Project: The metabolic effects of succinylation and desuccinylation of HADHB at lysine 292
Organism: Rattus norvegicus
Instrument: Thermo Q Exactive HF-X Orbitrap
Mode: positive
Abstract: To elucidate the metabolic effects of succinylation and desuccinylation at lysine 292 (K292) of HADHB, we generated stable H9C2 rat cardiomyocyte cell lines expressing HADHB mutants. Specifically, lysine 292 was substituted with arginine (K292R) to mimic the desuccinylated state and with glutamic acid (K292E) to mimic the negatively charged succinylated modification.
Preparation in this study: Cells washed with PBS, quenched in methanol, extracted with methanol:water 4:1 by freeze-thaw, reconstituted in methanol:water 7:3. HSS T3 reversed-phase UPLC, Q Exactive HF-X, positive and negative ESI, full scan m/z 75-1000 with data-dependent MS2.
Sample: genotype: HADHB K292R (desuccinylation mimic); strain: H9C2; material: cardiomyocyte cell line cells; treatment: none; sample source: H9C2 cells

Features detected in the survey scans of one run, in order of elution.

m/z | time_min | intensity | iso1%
444.0330 | 1.27 | 2.5e6 | -
212.0435 | 1.27 | 2.1e6 | -
106.0502 | 1.27 | 2.1e6 | -
162.0760 | 1.27 | 1.6e6 | -
117.0743 | 1.27 | 1.5e6 | -
237.0867 | 1.27 | 1.2e6 | -
635.1416 | 1.28 | 2.5e6 | -
308.5841 | 1.28 | 2.0e6 | -
215.0161 | 1.28 | 1.5e6 | -
122.0603 | 1.28 | 1.2e6 | -
136.0564 | 1.28 | 9.2e5 | -
169.1223 | 1.30 | 1.5e6 | -
143.0703 | 1.30 | 1.1e6 | -
226.0971 | 1.30 | 9.5e5 | -
154.1224 | 1.30 | 7.4e5 | -
85.0766 | 1.31 | 8.0e6 | -
76.0400 | 1.31 | 6.2e6 | -
217.0475 | 1.31 | 3.0e6 | -
364.1171 | 1.31 | 2.6e6 | -
142.0263 | 1.31 | 1.8e6 | -
96.0423 | 1.31 | 1.8e6 | -
355.0705 | 1.31 | 1.8e6 | -
181.4603 | 1.31 | 1.7e6 | -
284.0983 | 1.31 | 1.6e6 | -
195.1001 | 1.31 | 1.4e6 | -
158.0126 | 1.31 | 1.4e6 | -
133.0859 | 1.31 | 8.3e5 | -
91.0546 | 1.32 | 6.7e6 | -
119.0491 | 1.32 | 6.5e6 | -
173.9847 | 1.32 | 3.8e6 | -
283.1643 | 1.32 | 3.5e6 | -
129.0912 | 1.32 | 2.2e6 | -
152.0564 | 1.32 | 1.8e6 | -
454.1828 | 1.32 | 1.5e6 | -
446.1203 | 1.32 | 1.3e6 | -
157.0853 | 1.32 | 1.2e6 | -
187.0648 | 1.32 | 9.8e5 | -
149.0161 | 1.32 | 8.8e5 | -
113.1075 | 1.32 | 8.8e5 | -
248.0321 | 1.33 | 5.8e6 | -
